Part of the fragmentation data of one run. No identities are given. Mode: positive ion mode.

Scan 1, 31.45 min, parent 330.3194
(98.9846 10%)
(257.8800 1%)
(258.8770 7%)
(268.2633 100%)
(269.2666 59%)
(270.2694 2%)
(284.8557 2%)
(301.8704 2%)
(302.8671 8%)
(330.3184 2%)

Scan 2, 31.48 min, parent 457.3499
(57.0706 1%)
(59.0499 3%)
(89.0600 1%)
(90.9768 1%)
(115.0368 5%)
(129.0523 4%)
(133.0856 1%)
(222.9356 1%)
(336.8027 1%)
(457.3492 100%)

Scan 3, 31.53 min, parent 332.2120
(98.9845 30%)
(259.8776 12%)
(260.8748 39%)
(268.2632 7%)
(269.2667 17%)
(270.2698 59%)
(286.8539 12%)
(303.8677 13%)
(304.8645 44%)
(332.2124 100%)

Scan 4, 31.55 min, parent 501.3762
(59.0499 34%)
(117.0912 10%)
(270.8768 4%)
(272.8745 4%)
(276.9500 10%)
(336.8029 12%)
(338.8005 15%)
(364.7784 7%)
(459.2487 11%)
(501.3764 100%)

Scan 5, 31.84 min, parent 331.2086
(98.9846 25%)
(240.8657 3%)
(258.8771 18%)
(268.2632 13%)
(269.2667 100%)
(270.2698 15%)
(284.8562 5%)
(302.8669 20%)
(303.8665 2%)
(331.2088 99%)

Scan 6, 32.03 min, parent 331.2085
(98.9845 25%)
(176.9888 2%)
(240.8665 3%)
(258.8771 16%)
(268.2635 14%)
(269.2666 94%)
(270.2696 14%)
(284.8560 6%)
(302.8668 21%)
(331.2087 100%)

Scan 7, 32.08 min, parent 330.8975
(98.9846 21%)
(176.9890 2%)
(240.8670 2%)
(258.8770 12%)
(268.2632 14%)
(269.2667 100%)
(270.2697 9%)
(284.8563 4%)
(301.8698 2%)
(302.8668 15%)

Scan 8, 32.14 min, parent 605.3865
(59.0497 2%)
(90.9768 3%)
(104.1074 6%)
(128.8847 2%)
(159.0121 2%)
(167.1352 2%)
(202.0907 2%)
(269.2111 2%)
(525.3127 3%)
(605.3881 100%)

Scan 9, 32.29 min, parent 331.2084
(98.9846 28%)
(176.9891 2%)
(240.8667 3%)
(258.8770 17%)
(268.2633 15%)
(269.2667 99%)
(270.2696 14%)
(284.8562 6%)
(302.8667 19%)
(331.2087 100%)

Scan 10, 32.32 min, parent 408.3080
(81.0191 100%)
(94.0268 35%)
(136.0733 9%)
(150.0889 13%)
(164.1046 12%)
(178.1203 15%)
(192.1359 9%)
(206.1516 11%)
(250.1777 64%)
(266.1725 17%)

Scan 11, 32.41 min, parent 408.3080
(81.0191 100%)
(94.0267 36%)
(108.0422 9%)
(150.0893 13%)
(164.1047 13%)
(178.1202 17%)
(192.1354 10%)
(206.1515 12%)
(250.1776 62%)
(266.1729 20%)

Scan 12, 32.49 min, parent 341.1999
(57.0695 5%)
(95.0844 6%)
(272.8738 4%)
(295.1931 17%)
(313.2048 100%)
(314.2080 6%)
(319.1256 9%)
(321.1411 18%)
(331.2154 86%)
(332.2195 6%)

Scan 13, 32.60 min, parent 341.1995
(57.0706 6%)
(71.0862 5%)
(95.0859 4%)
(295.1927 17%)
(313.2046 100%)
(314.2080 8%)
(319.1255 7%)
(321.1413 12%)
(331.2153 81%)
(332.2193 5%)

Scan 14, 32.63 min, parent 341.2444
(57.0706 7%)
(71.0862 6%)
(272.8738 5%)
(295.1925 20%)
(313.2046 100%)
(314.2083 8%)
(319.1246 6%)
(321.1407 12%)
(331.2152 81%)
(332.2189 7%)

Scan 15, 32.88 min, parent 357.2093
(56.9655 1%)
(57.0706 1%)
(71.0859 1%)
(211.0634 1%)
(296.2253 1%)
(296.2944 11%)
(297.2985 1%)
(322.1445 1%)
(333.2479 1%)
(357.2101 100%)

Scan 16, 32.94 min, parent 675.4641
(59.0499 5%)
(66.9669 3%)
(89.0600 1%)
(117.0916 1%)
(357.2098 20%)
(358.2143 1%)
(369.1774 1%)
(375.2195 3%)
(675.4651 100%)

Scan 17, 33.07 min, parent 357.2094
(71.0860 1%)
(95.0859 1%)
(211.0647 1%)
(296.2238 1%)
(296.2946 11%)
(297.2973 1%)
(357.2102 100%)

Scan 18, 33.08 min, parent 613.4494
(55.0552 2%)
(57.0708 2%)
(59.0499 13%)
(87.0447 3%)
(89.0603 7%)
(101.0605 3%)
(357.1646 6%)
(357.2098 100%)
(358.2138 9%)
(375.2199 13%)

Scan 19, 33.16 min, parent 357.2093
(57.0706 1%)
(71.0861 1%)
(83.0859 1%)
(91.0576 1%)
(296.2242 1%)
(296.2947 13%)
(297.2983 1%)
(333.2486 1%)
(357.2103 100%)

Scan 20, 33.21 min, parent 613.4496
(59.0501 20%)
(59.0524 3%)
(89.0601 12%)
(90.9773 3%)
(101.0600 4%)
(104.1072 3%)
(133.0857 3%)
(357.2096 100%)
(358.2136 9%)
(375.2196 14%)

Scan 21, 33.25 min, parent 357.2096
(57.0705 1%)
(71.0860 1%)
(81.0704 1%)
(83.0859 1%)
(95.0862 1%)
(296.2245 1%)
(296.2945 16%)
(297.2975 1%)
(333.2469 1%)
(357.2103 100%)

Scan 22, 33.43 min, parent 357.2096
(57.0706 1%)
(69.0707 1%)
(71.0861 1%)
(81.0704 1%)
(91.0581 1%)
(95.0857 1%)
(296.2242 2%)
(296.2946 27%)
(297.2984 2%)
(357.2106 100%)

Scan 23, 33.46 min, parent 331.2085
(98.9845 28%)
(176.9883 2%)
(240.8672 3%)
(258.8770 18%)
(268.2632 13%)
(269.2667 97%)
(270.2699 14%)
(284.8559 7%)
(302.8668 21%)
(331.2088 100%)

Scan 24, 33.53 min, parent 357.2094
(57.0706 1%)
(69.0705 1%)
(71.0861 1%)
(81.0704 2%)
(95.0860 2%)
(296.2244 3%)
(296.2945 33%)
(297.2982 2%)
(333.2488 2%)
(357.2101 100%)

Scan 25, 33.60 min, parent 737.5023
(59.0497 3%)
(78.8767 3%)
(353.1331 3%)
(644.4280 3%)
(737.5021 100%)

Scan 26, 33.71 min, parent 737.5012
(91.9013 2%)
(147.8806 3%)
(184.8700 2%)
(335.6887 2%)
(373.1771 3%)
(529.8393 3%)
(737.5024 100%)

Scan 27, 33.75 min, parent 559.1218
(57.0342 10%)
(59.0500 100%)
(81.0705 4%)
(117.0911 35%)
(175.1332 4%)
(305.2461 10%)
(369.1765 21%)
(371.1746 15%)
(372.1796 7%)
(373.1748 16%)

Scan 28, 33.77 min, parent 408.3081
(81.0191 100%)
(94.0268 31%)
(101.0601 8%)
(108.0422 10%)
(136.0733 11%)
(150.0889 11%)
(164.1044 14%)
(178.1201 13%)
(206.1517 13%)
(250.1777 57%)

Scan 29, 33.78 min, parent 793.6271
(81.0190 98%)
(94.0267 30%)
(136.0732 10%)
(164.1048 14%)
(178.1199 11%)
(192.1374 8%)
(206.1519 9%)
(221.1742 50%)
(250.1779 100%)
(266.1717 8%)

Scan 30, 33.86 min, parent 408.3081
(81.0190 100%)
(94.0267 32%)
(108.0423 8%)
(136.0733 10%)
(150.0889 12%)
(164.1046 14%)
(178.1202 14%)
(192.1360 8%)
(206.1516 10%)
(250.1776 54%)

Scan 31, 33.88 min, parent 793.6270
(66.9564 12%)
(81.0190 100%)
(94.0268 25%)
(150.0890 13%)
(164.1046 10%)
(178.1205 17%)
(206.1511 10%)
(221.1752 35%)
(250.1775 90%)
(266.1726 17%)

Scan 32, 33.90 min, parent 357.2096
(57.0706 3%)
(69.0704 3%)
(71.0861 2%)
(81.0705 3%)
(91.0578 3%)
(95.0857 3%)
(296.2245 6%)
(296.2944 77%)
(297.2972 6%)
(357.2099 100%)

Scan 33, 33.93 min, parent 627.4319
(59.0499 20%)
(69.0706 5%)
(89.0603 8%)
(301.1411 10%)
(343.1618 29%)
(345.1765 100%)
(345.2115 30%)
(363.1870 13%)
(363.2227 10%)
(371.1746 12%)

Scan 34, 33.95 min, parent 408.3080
(81.0190 100%)
(94.0268 33%)
(101.0601 9%)
(108.0422 9%)
(136.0733 10%)
(150.0888 12%)
(164.1044 14%)
(178.1199 13%)
(206.1516 11%)
(250.1777 52%)

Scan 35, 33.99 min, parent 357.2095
(57.0707 4%)
(71.0862 3%)
(81.0704 3%)
(83.0862 4%)
(95.0859 4%)
(257.1001 3%)
(296.2248 6%)
(296.2945 91%)
(297.2983 5%)
(357.2104 100%)

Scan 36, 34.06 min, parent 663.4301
(59.0498 5%)
(81.0704 4%)
(118.0701 3%)
(241.2540 3%)
(255.9755 3%)
(262.9639 3%)
(357.2108 5%)
(521.4543 5%)
(544.6959 3%)
(663.4288 100%)

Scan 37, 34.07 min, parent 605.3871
(90.9772 2%)
(167.1403 2%)
(321.2061 2%)
(337.1775 2%)
(339.2202 13%)
(340.2254 11%)
(347.1558 4%)
(349.1730 9%)
(357.2290 2%)
(605.3890 100%)

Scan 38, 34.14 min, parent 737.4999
(83.0865 3%)
(90.9769 3%)
(196.0305 3%)
(345.1781 4%)
(347.1743 10%)
(737.5014 100%)

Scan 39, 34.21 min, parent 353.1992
(56.9655 2%)
(84.9602 100%)
(102.9706 13%)
(120.9810 2%)
(205.9552 1%)
(317.1251 1%)
(319.1419 3%)
(321.2079 2%)
(339.2202 7%)
(353.1994 69%)

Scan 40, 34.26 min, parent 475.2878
(57.0706 7%)
(59.0499 7%)
(66.9278 16%)
(69.0704 7%)
(321.2096 34%)
(339.2202 100%)
(340.2236 11%)
(345.1778 8%)
(357.2300 17%)
(429.2827 9%)

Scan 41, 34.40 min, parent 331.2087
(98.9846 25%)
(176.9887 2%)
(240.8661 3%)
(258.8772 18%)
(268.2632 14%)
(269.2667 93%)
(270.2701 14%)
(284.8562 7%)
(302.8670 20%)
(331.2088 100%)

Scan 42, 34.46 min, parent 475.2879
(57.0707 9%)
(59.0499 16%)
(89.0603 10%)
(321.2081 28%)
(338.8007 12%)
(339.2207 100%)
(340.2243 9%)
(340.7996 9%)
(357.2315 15%)
(429.2816 13%)

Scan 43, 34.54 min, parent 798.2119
(86.0970 35%)
(170.0330 26%)
(172.0319 33%)
(254.9014 13%)
(493.2013 13%)
(537.1915 100%)
(538.1927 24%)
(539.1929 72%)
(540.1924 33%)
(541.1893 62%)

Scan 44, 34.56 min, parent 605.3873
(59.0498 3%)
(104.1076 2%)
(128.0561 2%)
(142.8227 2%)
(175.9340 2%)
(254.1498 2%)
(339.2169 2%)
(349.1710 4%)
(461.7180 2%)
(605.3878 100%)

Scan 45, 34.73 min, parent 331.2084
(98.9846 28%)
(176.9888 2%)
(240.8664 4%)
(258.8771 17%)
(268.2634 15%)
(269.2667 94%)
(270.2699 15%)
(284.8560 6%)
(302.8669 20%)
(331.2088 100%)

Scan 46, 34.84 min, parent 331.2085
(98.9845 22%)
(240.8663 3%)
(258.8770 17%)
(268.2633 14%)
(269.2667 87%)
(270.2697 13%)
(284.8564 5%)
(302.8669 21%)
(303.8678 2%)
(331.2088 100%)

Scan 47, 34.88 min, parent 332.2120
(98.9845 23%)
(259.8771 11%)
(260.8746 39%)
(268.2628 7%)
(269.2667 17%)
(270.2696 56%)
(286.8539 12%)
(303.8672 15%)
(304.8643 45%)
(332.2121 100%)

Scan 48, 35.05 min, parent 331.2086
(98.9846 25%)
(240.8663 3%)
(258.8772 18%)
(268.2633 13%)
(269.2667 96%)
(270.2697 13%)
(284.8564 6%)
(302.8669 22%)
(303.8669 2%)
(331.2088 100%)

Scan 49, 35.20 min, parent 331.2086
(98.9846 23%)
(240.8665 3%)
(258.8772 17%)
(268.2634 15%)
(269.2668 100%)
(270.2698 14%)
(284.8560 6%)
(302.8669 20%)
(303.8674 2%)
(331.2089 99%)

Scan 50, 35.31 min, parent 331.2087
(98.9846 24%)
(240.8661 3%)
(258.8771 18%)
(268.2633 13%)
(269.2667 93%)
(270.2698 13%)
(284.8561 6%)
(302.8668 22%)
(303.8673 2%)
(331.2088 100%)

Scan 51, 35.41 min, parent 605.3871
(59.0498 2%)
(90.9768 2%)
(104.1076 1%)
(313.2016 1%)
(323.2030 2%)
(339.2210 2%)
(366.7739 2%)
(527.8867 1%)
(598.9946 2%)
(605.3876 100%)

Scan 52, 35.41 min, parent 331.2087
(98.9846 22%)
(240.8670 3%)
(258.8771 18%)
(259.8782 2%)
(268.2636 13%)
(269.2668 93%)
(270.2700 12%)
(284.8565 5%)
(302.8671 22%)
(331.2090 100%)

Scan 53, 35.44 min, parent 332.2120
(98.9845 19%)
(242.8641 7%)
(259.8773 13%)
(260.8747 38%)
(269.2665 15%)
(270.2697 58%)
(286.8539 14%)
(303.8674 16%)
(304.8644 43%)
(332.2122 100%)

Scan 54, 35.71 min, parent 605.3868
(59.0496 1%)
(246.1356 1%)
(285.8220 1%)
(459.8272 2%)
(526.5789 2%)
(605.3875 100%)

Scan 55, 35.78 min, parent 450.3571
(57.0706 6%)
(59.0611 28%)
(60.0563 3%)
(60.0816 100%)
(89.0602 8%)
(90.9771 5%)
(309.2421 9%)
(313.2041 5%)
(370.3019 7%)
(405.2156 8%)

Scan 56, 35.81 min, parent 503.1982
(71.0862 5%)
(149.0231 7%)
(216.9480 10%)
(259.9409 5%)
(260.9376 21%)
(276.9496 16%)
(277.9515 23%)
(278.9485 100%)
(279.9518 5%)
(296.9590 5%)

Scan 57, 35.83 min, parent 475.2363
(197.0121 11%)
(222.9912 26%)
(241.0018 66%)
(309.1373 16%)
(327.1465 10%)
(335.1163 31%)
(339.2198 12%)
(353.1268 100%)
(354.1310 8%)
(371.1394 9%)

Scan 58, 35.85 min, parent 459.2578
(57.0707 5%)
(71.0862 5%)
(89.0601 3%)
(216.9971 3%)
(235.0086 76%)
(236.0102 8%)
(253.0191 100%)
(254.0215 11%)
(359.1657 4%)
(459.2556 15%)

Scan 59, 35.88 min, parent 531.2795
(57.0706 12%)
(71.0863 15%)
(144.9973 55%)
(149.0234 30%)
(256.9419 12%)
(257.1227 79%)
(274.9536 69%)
(275.0025 100%)
(336.8040 10%)
(362.7819 12%)

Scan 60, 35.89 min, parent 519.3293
(91.0582 6%)
(129.0524 86%)
(167.0554 11%)
(189.0154 5%)
(280.2636 6%)
(299.0616 24%)
(301.1409 26%)
(413.2662 100%)
(414.2697 13%)
(500.4839 11%)

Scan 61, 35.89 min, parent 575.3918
(59.0499 3%)
(81.0705 2%)
(89.0604 2%)
(90.9766 3%)
(104.1073 3%)
(184.0738 3%)
(185.1149 100%)
(270.8776 6%)
(301.1406 9%)
(413.2663 31%)

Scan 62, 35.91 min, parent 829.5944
(59.0498 4%)
(184.0735 7%)
(231.2492 3%)
(237.9915 3%)
(301.1408 18%)
(413.2660 100%)
(414.2706 15%)
(439.3205 5%)
(715.6730 4%)
(812.5750 4%)

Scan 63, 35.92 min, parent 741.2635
(67.0225 3%)
(67.0265 7%)
(90.9772 3%)
(171.0046 4%)
(184.0736 10%)
(189.0156 4%)
(301.1408 30%)
(350.9874 5%)
(413.2658 100%)
(414.2697 24%)

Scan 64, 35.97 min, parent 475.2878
(57.0706 12%)
(59.0499 15%)
(222.9912 24%)
(241.0019 62%)
(309.1385 13%)
(327.1486 14%)
(335.1162 31%)
(339.2210 28%)
(353.1267 100%)
(429.2818 18%)

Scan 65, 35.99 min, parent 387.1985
(57.0707 9%)
(149.0231 22%)
(212.9524 25%)
(247.0939 13%)
(256.9421 23%)
(263.0889 11%)
(274.9526 100%)
(287.1462 59%)
(321.1404 15%)
(387.1961 43%)

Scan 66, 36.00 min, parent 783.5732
(90.9773 4%)
(184.0732 40%)
(189.0162 4%)
(301.1413 13%)
(366.0798 4%)
(393.2972 100%)
(394.3015 8%)
(413.2660 65%)
(632.2018 4%)
(729.1516 4%)

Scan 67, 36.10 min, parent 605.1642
(371.1912 13%)
(373.2084 100%)
(374.2122 32%)
(375.2047 94%)
(376.2083 38%)
(377.2036 92%)
(391.2160 13%)
(393.2149 13%)
(395.2131 12%)
(547.1606 23%)

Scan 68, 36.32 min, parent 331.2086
(98.9845 21%)
(240.8659 3%)
(258.8770 17%)
(268.2634 15%)
(269.2666 90%)
(270.2696 13%)
(284.8566 6%)
(302.8668 20%)
(303.8672 2%)
(331.2087 100%)

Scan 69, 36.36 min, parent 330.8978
(98.9845 19%)
(240.8658 2%)
(257.8804 2%)
(258.8769 15%)
(268.2633 15%)
(269.2665 100%)
(270.2696 9%)
(284.8558 3%)
(301.8697 2%)
(302.8667 17%)

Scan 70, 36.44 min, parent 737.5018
(59.0613 2%)
(94.8966 2%)
(326.2318 2%)
(599.4599 3%)
(686.8704 2%)
(737.5034 100%)

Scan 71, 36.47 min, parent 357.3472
(57.0714 2%)
(69.0714 3%)
(91.0589 3%)
(257.0996 4%)
(271.8903 3%)
(296.2252 6%)
(296.2946 100%)
(297.2973 7%)
(300.8704 4%)
(357.3478 2%)

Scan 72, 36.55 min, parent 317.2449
(178.8660 8%)
(226.8419 6%)
(240.8661 13%)
(256.2270 39%)
(258.8770 100%)
(259.8777 10%)
(284.8558 20%)
(288.8427 33%)
(302.8667 85%)
(303.8674 12%)

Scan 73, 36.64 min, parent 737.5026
(90.9771 3%)
(100.1325 2%)
(298.1909 2%)
(396.4743 2%)
(416.9271 3%)
(548.8654 2%)
(630.4326 3%)
(635.4334 3%)
(737.5029 100%)

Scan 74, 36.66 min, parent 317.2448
(90.9770 7%)
(178.8663 7%)
(240.8667 19%)
(256.2270 43%)
(258.8768 100%)
(259.8782 10%)
(284.8566 19%)
(288.8428 40%)
(302.8669 86%)
(303.8669 9%)

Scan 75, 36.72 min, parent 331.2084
(98.9846 22%)
(240.8666 3%)
(258.8771 20%)
(268.2632 13%)
(269.2667 92%)
(270.2698 13%)
(284.8559 7%)
(302.8668 23%)
(303.8674 2%)
(331.2088 100%)

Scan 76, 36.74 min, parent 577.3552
(90.9770 5%)
(184.0734 4%)
(223.9478 4%)
(471.1903 4%)
(497.2824 9%)
(501.1813 3%)
(505.3319 4%)
(531.2416 13%)
(532.2399 14%)
(577.3513 100%)

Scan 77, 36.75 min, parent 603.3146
(67.0602 16%)
(90.9769 3%)
(104.1072 4%)
(347.2240 2%)
(373.2071 2%)
(375.2017 2%)
(483.3661 2%)
(571.4119 3%)
(596.6246 2%)
(603.3109 100%)

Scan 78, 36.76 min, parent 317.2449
(67.0657 8%)
(178.8662 11%)
(240.8664 15%)
(256.2270 41%)
(258.8771 100%)
(259.8782 9%)
(284.8563 25%)
(288.8431 48%)
(302.8670 100%)
(303.8680 11%)

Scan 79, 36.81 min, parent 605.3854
(53.9323 1%)
(59.0498 2%)
(69.0704 1%)
(90.9769 1%)
(112.8954 1%)
(159.0124 1%)
(178.1436 1%)
(369.1746 2%)
(420.2441 1%)
(605.3882 100%)

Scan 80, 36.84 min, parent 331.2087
(98.9846 19%)
(240.8662 3%)
(258.8772 19%)
(268.2634 13%)
(269.2668 88%)
(270.2698 12%)
(284.8564 6%)
(302.8669 22%)
(303.8669 3%)
(331.2090 100%)

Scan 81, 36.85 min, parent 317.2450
(178.8663 7%)
(226.8424 7%)
(240.8665 17%)
(256.2272 35%)
(258.8771 100%)
(259.8788 10%)
(284.8558 22%)
(288.8430 40%)
(302.8670 91%)
(303.8670 8%)

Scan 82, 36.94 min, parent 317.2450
(178.8665 7%)
(226.8429 7%)
(240.8666 16%)
(256.2271 35%)
(258.8772 100%)
(259.8778 11%)
(284.8562 23%)
(288.8434 41%)
(302.8669 81%)
(303.8670 8%)

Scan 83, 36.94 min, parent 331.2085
(98.9846 19%)
(240.8666 3%)
(258.8771 18%)
(268.2636 13%)
(269.2668 91%)
(270.2699 14%)
(284.8562 6%)
(302.8670 22%)
(303.8683 2%)
(331.2090 100%)

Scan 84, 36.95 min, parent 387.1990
(60.0816 9%)
(149.0235 25%)
(212.9523 22%)
(247.0940 15%)
(256.9421 24%)
(263.0890 17%)
(274.9529 100%)
(287.1465 82%)
(321.1401 17%)
(387.1968 53%)

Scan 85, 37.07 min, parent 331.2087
(98.9846 19%)
(240.8662 3%)
(258.8771 18%)
(268.2633 13%)
(269.2667 89%)
(270.2698 12%)
(284.8562 5%)
(302.8669 23%)
(303.8678 2%)
(331.2089 100%)

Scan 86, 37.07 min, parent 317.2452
(90.9771 8%)
(178.8663 9%)
(240.8664 14%)
(256.2272 39%)
(258.8773 100%)
(259.8775 9%)
(284.8563 21%)
(288.8432 41%)
(302.8671 90%)
(303.8681 9%)

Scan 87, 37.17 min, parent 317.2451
(178.8670 8%)
(240.8670 17%)
(256.2273 42%)
(258.8774 100%)
(259.8795 9%)
(284.8561 28%)
(288.8429 46%)
(302.8671 87%)
(303.8687 9%)
(317.2453 9%)

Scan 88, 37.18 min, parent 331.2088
(98.9847 20%)
(240.8670 3%)
(258.8774 18%)
(268.2636 13%)
(269.2670 89%)
(270.2701 13%)
(284.8563 5%)
(302.8672 20%)
(303.8677 2%)
(331.2092 100%)

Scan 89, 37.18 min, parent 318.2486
(228.8392 18%)
(242.8641 11%)
(256.2275 32%)
(257.2304 13%)
(259.8780 19%)
(260.8749 77%)
(286.8541 16%)
(290.8402 100%)
(303.8682 19%)
(304.8648 66%)

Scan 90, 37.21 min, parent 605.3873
(59.0499 2%)
(80.9482 2%)
(90.9774 2%)
(104.1071 1%)
(299.9127 2%)
(311.9258 2%)
(404.3803 1%)
(525.2944 1%)
(536.3049 2%)
(605.3890 100%)

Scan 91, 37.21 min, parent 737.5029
(59.0499 3%)
(90.9773 3%)
(92.1011 2%)
(253.9648 2%)
(599.6442 2%)
(737.5018 100%)

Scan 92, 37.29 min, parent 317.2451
(178.8672 6%)
(226.8427 9%)
(240.8669 17%)
(256.2276 41%)
(258.8774 100%)
(259.8792 10%)
(284.8560 26%)
(288.8428 52%)
(302.8672 94%)
(303.8688 9%)

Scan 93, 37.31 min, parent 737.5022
(59.0500 4%)
(80.9481 2%)
(90.9773 8%)
(126.0385 2%)
(136.1819 2%)
(184.8074 2%)
(255.8162 2%)
(329.3654 2%)
(721.7916 2%)
(737.5029 100%)

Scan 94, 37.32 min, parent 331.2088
(98.9846 20%)
(240.8669 3%)
(258.8772 19%)
(268.2636 14%)
(269.2668 90%)
(270.2700 13%)
(284.8565 6%)
(302.8672 22%)
(303.8690 2%)
(331.2090 100%)

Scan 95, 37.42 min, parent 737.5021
(80.9486 2%)
(90.9771 2%)
(232.9567 2%)
(348.9230 2%)
(600.8649 2%)
(629.1976 2%)
(737.5031 100%)

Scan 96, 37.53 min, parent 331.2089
(98.9846 21%)
(240.8661 3%)
(258.8773 18%)
(268.2636 13%)
(269.2669 86%)
(270.2698 13%)
(284.8564 6%)
(302.8670 20%)
(303.8679 2%)
(331.2091 100%)

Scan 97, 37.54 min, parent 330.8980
(98.9847 17%)
(176.9896 2%)
(240.8668 3%)
(257.8800 2%)
(258.8773 14%)
(268.2636 14%)
(269.2670 100%)
(270.2701 10%)
(284.8566 5%)
(302.8672 16%)

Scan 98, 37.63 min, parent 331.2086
(98.9846 18%)
(240.8660 3%)
(258.8772 17%)
(268.2634 13%)
(269.2668 90%)
(270.2700 12%)
(284.8560 6%)
(302.8671 21%)
(303.8676 2%)
(331.2090 100%)

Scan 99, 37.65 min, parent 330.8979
(98.9846 17%)
(240.8661 2%)
(257.8799 2%)
(258.8770 15%)
(268.2633 16%)
(269.2666 100%)
(270.2699 10%)
(284.8560 5%)
(301.8704 2%)
(302.8667 18%)

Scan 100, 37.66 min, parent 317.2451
(90.9770 6%)
(178.8660 9%)
(240.8661 14%)
(256.2271 38%)
(258.8772 100%)
(259.8778 9%)
(284.8564 22%)
(288.8429 38%)
(302.8669 81%)
(303.8679 9%)

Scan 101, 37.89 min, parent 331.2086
(98.9845 21%)
(240.8665 3%)
(258.8770 18%)
(268.2633 13%)
(269.2666 88%)
(270.2697 13%)
(284.8562 6%)
(302.8668 21%)
(303.8683 2%)
(331.2087 100%)

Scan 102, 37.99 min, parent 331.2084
(98.9846 18%)
(240.8665 3%)
(258.8772 20%)
(268.2632 13%)
(269.2667 88%)
(270.2698 12%)
(284.8561 7%)
(302.8669 24%)
(303.8674 2%)
(331.2088 100%)

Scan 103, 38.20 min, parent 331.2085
(98.9845 20%)
(240.8660 3%)
(258.8770 20%)
(268.2633 13%)
(269.2666 90%)
(270.2698 13%)
(284.8559 6%)
(302.8667 25%)
(303.8678 2%)
(331.2087 100%)

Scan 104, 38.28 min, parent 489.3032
(57.0706 4%)
(176.9922 5%)
(318.3153 5%)
(321.1248 31%)
(377.1875 78%)
(378.1913 10%)
(409.2274 4%)
(433.2499 7%)
(445.2696 7%)
(489.3006 100%)

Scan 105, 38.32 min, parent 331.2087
(98.9846 20%)
(240.8666 3%)
(258.8772 19%)
(268.2634 12%)
(269.2668 86%)
(270.2698 12%)
(284.8567 6%)
(302.8671 22%)
(303.8676 2%)
(331.2090 100%)

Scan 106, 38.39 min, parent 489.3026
(57.0706 6%)
(176.9921 5%)
(318.3163 6%)
(321.1249 29%)
(377.1874 71%)
(378.1913 7%)
(409.2286 4%)
(433.2498 5%)
(445.2709 7%)
(489.3001 100%)

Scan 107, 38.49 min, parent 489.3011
(66.8939 4%)
(176.9921 4%)
(318.3144 5%)
(321.1238 9%)
(336.3253 4%)
(377.1872 20%)
(409.2270 4%)
(445.2675 6%)
(446.2736 4%)
(489.3001 100%)

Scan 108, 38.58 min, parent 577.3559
(59.0500 2%)
(90.9771 8%)
(272.8735 2%)
(355.0710 2%)
(403.2301 2%)
(491.2896 2%)
(497.2800 11%)
(531.2422 9%)
(532.2418 10%)
(577.3516 100%)

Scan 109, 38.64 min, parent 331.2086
(98.9846 18%)
(240.8670 4%)
(258.8772 20%)
(268.2634 13%)
(269.2667 87%)
(270.2697 13%)
(284.8561 5%)
(302.8669 21%)
(303.8682 2%)
(331.2089 100%)

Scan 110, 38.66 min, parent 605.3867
(59.0498 2%)
(65.9331 1%)
(89.0601 2%)
(90.9770 1%)
(236.8494 1%)
(297.3407 1%)
(333.0859 1%)
(605.3867 100%)

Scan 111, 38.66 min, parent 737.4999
(59.0497 3%)
(90.9772 4%)
(171.8319 2%)
(201.9062 2%)
(515.7968 2%)
(737.5009 100%)

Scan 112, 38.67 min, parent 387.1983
(57.0706 7%)
(149.0232 28%)
(212.9521 19%)
(247.0941 17%)
(256.9417 19%)
(263.0892 16%)
(274.9526 100%)
(287.1462 77%)
(321.1403 13%)
(387.1966 46%)

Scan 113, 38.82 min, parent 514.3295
(57.0708 8%)
(59.0502 35%)
(89.0604 11%)
(117.0918 4%)
(176.9931 52%)
(195.0036 10%)
(360.7868 7%)
(453.2756 12%)
(471.2863 100%)
(472.2895 14%)

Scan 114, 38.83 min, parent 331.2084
(98.9846 18%)
(240.8662 4%)
(258.8771 18%)
(268.2632 13%)
(269.2667 81%)
(270.2697 14%)
(284.8567 5%)
(302.8668 22%)
(303.8669 2%)
(331.2088 100%)

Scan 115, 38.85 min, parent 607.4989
(59.0499 10%)
(67.0940 9%)
(67.0978 7%)
(89.0602 4%)
(90.9770 9%)
(323.2236 19%)
(341.2361 100%)
(342.2383 9%)
(359.2459 59%)
(579.0756 4%)

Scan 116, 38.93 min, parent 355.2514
(57.0706 8%)
(69.0706 5%)
(91.0579 8%)
(207.9523 5%)
(209.9508 5%)
(262.2527 7%)
(285.0099 5%)
(323.2242 21%)
(341.2360 100%)
(342.2397 7%)

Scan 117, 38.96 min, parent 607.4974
(59.0498 8%)
(89.0603 3%)
(90.9770 3%)
(323.2235 24%)
(341.2362 100%)
(342.2412 10%)
(359.2466 63%)
(360.2515 3%)
(535.0880 4%)
(579.0833 3%)

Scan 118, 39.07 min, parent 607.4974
(59.0500 6%)
(89.0600 3%)
(90.9772 5%)
(323.2238 17%)
(324.2306 2%)
(341.2359 100%)
(342.2397 8%)
(359.2463 48%)
(535.0914 3%)
(579.0840 3%)

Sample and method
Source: Bathymodiolus childressi
Instrument: Q Exactive
Preparation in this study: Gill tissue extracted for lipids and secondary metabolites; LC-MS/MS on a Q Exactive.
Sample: material: gill tissue
Study: Bathymodiolus comp
MassIVE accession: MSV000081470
